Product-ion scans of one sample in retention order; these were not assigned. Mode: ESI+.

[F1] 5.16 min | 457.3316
95.0860/17  107.0858/11  119.0858/20  121.1013/26  133.1012/16  135.1166/15  145.1014/17  147.1171/16  149.1324/12  159.1167/27  161.1324/27  163.1478/16  171.1169/11  173.1324/100  175.1481/34  177.1639/15  183.1163/9  185.1322/21  187.1483/78  189.1640/82  191.1431/19  195.1383/14  199.1482/19  201.1637/68  203.1797/37  205.1581/8  213.1639/16  245.0684/15  246.0728/10  263.0799/11  264.0844/10  383.2953/14  416.1666/43  421.3068/26  439.3191/21  457.3289/66

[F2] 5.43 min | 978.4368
136.0756/89  146.0604/11  159.0918/26  169.0761/7  181.0972/16  188.0706/90  205.0972/100  209.0921/10  215.0816/13  232.1069/4  259.1432/12  276.1354/16  287.1388/56  295.1444/11  304.1643/5  315.1336/45  328.1642/13  332.1600/66  356.1610/10  358.1765/19  386.1691/6  394.1763/5  403.1975/26  439.1951/5  449.1762/5  473.2191/6  512.2446/5  518.2646/5  519.2240/10  544.2536/7  546.2701/7  562.2648/13  590.2606/32  692.6360/5  746.1563/5  950.4287/5

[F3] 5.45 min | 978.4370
84.8797/3  136.0757/71  146.0603/7  159.0917/26  169.0765/7  170.0597/4  181.0970/9  187.0862/5  188.0707/73  205.0971/100  209.0920/6  215.0817/10  259.1444/11  276.1348/16  287.1388/44  295.1438/14  304.1667/5  315.1343/34  328.1660/13  330.1807/3  332.1601/54  356.1596/6  358.1766/15  386.1736/6  394.1689/3  399.1621/4  403.1969/27  449.1817/4  454.3400/3  519.2245/13  544.2543/9  546.2686/7  562.2659/8  572.2513/7  590.2593/24  764.8462/3

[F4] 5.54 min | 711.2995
101.0600/2  111.0445/3  115.0393/4  129.0546/4  135.0801/4  185.1326/2  187.1481/6  188.1520/3  201.1637/2  202.1673/2  221.1530/3  225.0754/4  233.1535/2  243.0860/2  251.1646/2  263.1633/2  363.0591/6  372.2663/2  381.0705/6  390.2872/8  392.3023/4  407.2939/10  408.2973/30  409.3098/4  410.3128/16  425.3048/11  426.3080/38  435.2914/3  436.2927/9  453.3000/15  454.3031/53  460.1327/4  471.3102/28  472.3138/100  509.1147/3  518.3175/4

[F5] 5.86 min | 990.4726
136.0758/12  232.1081/100  261.0871/16  268.1450/12  314.1482/16  360.1556/15  379.1765/71  381.2283/11  390.1444/7  409.2228/17  427.2341/22  443.2095/12  447.2399/7  455.2283/34  461.2179/21  475.2329/58  489.2159/18  528.2966/7  540.2244/12  546.3081/13  556.2899/29  574.3026/92  591.3309/35  602.2971/89  603.2567/18  619.3286/7  620.3047/19  631.2504/16  730.3235/14  782.3844/12  843.4064/11  849.3994/9  877.3862/13  944.4560/7  962.4772/11  990.4727/24

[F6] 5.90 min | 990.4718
136.0758/13  186.1027/8  232.1080/90  261.0866/13  314.1494/15  360.1556/11  362.1512/9  379.1762/64  381.2269/13  409.2234/22  427.2346/23  443.2054/8  447.2396/10  455.2281/34  461.2177/17  475.2340/57  489.2142/14  507.2265/8  540.2272/11  546.3072/13  556.2924/26  574.3022/100  591.3287/32  602.2970/97  603.2543/15  619.3220/8  620.3066/16  631.2504/13  702.3190/11  730.3184/16  782.3799/14  843.4089/12  849.3925/9  877.3832/12  962.4664/11  990.4695/23

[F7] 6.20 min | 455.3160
95.0861/19  109.1014/12  119.0855/18  121.0648/8  121.1013/12  133.1013/9  145.1012/8  149.1326/10  159.1169/8  161.0962/20  161.1324/17  163.1482/24  173.1325/16  175.1479/25  177.1634/13  185.1326/14  187.1483/61  189.1275/34  189.1638/23  191.1428/36  201.1635/63  203.1427/30  203.1792/25  205.1588/15  207.1384/9  213.1636/9  215.1425/11  217.1582/14  219.1742/18  247.1691/10  373.2898/9  391.2987/37  409.3065/35  419.2920/13  437.2974/33  455.3116/100

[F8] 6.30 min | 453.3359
95.0858/15  107.0861/15  119.0857/16  121.1016/14  133.1013/11  135.1169/12  147.1166/18  149.1322/13  159.1167/17  161.1324/15  163.1482/18  173.1323/14  175.1480/24  177.1637/29  187.1481/40  189.1638/46  191.1423/17  191.1796/20  201.1636/77  203.1795/29  205.1582/31  213.1635/26  215.1799/15  217.1588/19  219.1742/71  235.1692/35  247.1691/17  261.1848/12  335.0281/28  389.3203/15  407.3321/95  409.3480/14  433.1971/30  435.3286/24  442.2037/14  453.3419/100

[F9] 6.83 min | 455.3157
81.0706/16  95.0860/41  107.0858/17  109.1016/29  111.0808/25  119.0857/21  121.1013/25  133.1012/16  147.1163/31  149.1327/46  151.0756/19  159.1167/18  161.1326/37  163.1480/44  173.1326/24  175.1482/38  177.1639/55  187.1481/71  189.1272/17  189.1639/83  191.1790/45  201.1633/45  203.1440/25  203.1793/100  205.1586/21  207.1745/22  213.1636/18  215.1796/17  219.1381/48  235.1692/20  249.1851/17  261.1851/18  391.2979/24  409.3089/64  409.3480/59  437.3405/26

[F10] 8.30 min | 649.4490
59.0499/4  131.1067/5  177.0883/91  193.1196/38  207.0989/50  223.1301/100  253.1406/63  269.1718/9  283.1513/5  297.1660/2  299.1824/9  339.2130/2  369.2240/5

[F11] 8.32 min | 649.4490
59.0499/3  131.1066/5  177.0883/96  193.1197/36  207.0989/53  223.1301/100  253.1405/64  269.1719/9  283.1512/4  297.1667/2  299.1825/8  369.2246/5

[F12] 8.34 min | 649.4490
59.0499/3  131.1066/5  177.0883/97  193.1196/37  207.0988/54  223.1301/100  251.1254/3  253.1406/59  269.1719/8  283.1507/3  299.1826/9  339.2131/2  369.2246/7

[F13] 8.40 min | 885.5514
547.2335/65  579.2594/8  606.2466/18  607.2544/100  857.5560/10  885.5483/54

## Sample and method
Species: Medicago lupulina
Instrument: Orbitrap Fusion
Run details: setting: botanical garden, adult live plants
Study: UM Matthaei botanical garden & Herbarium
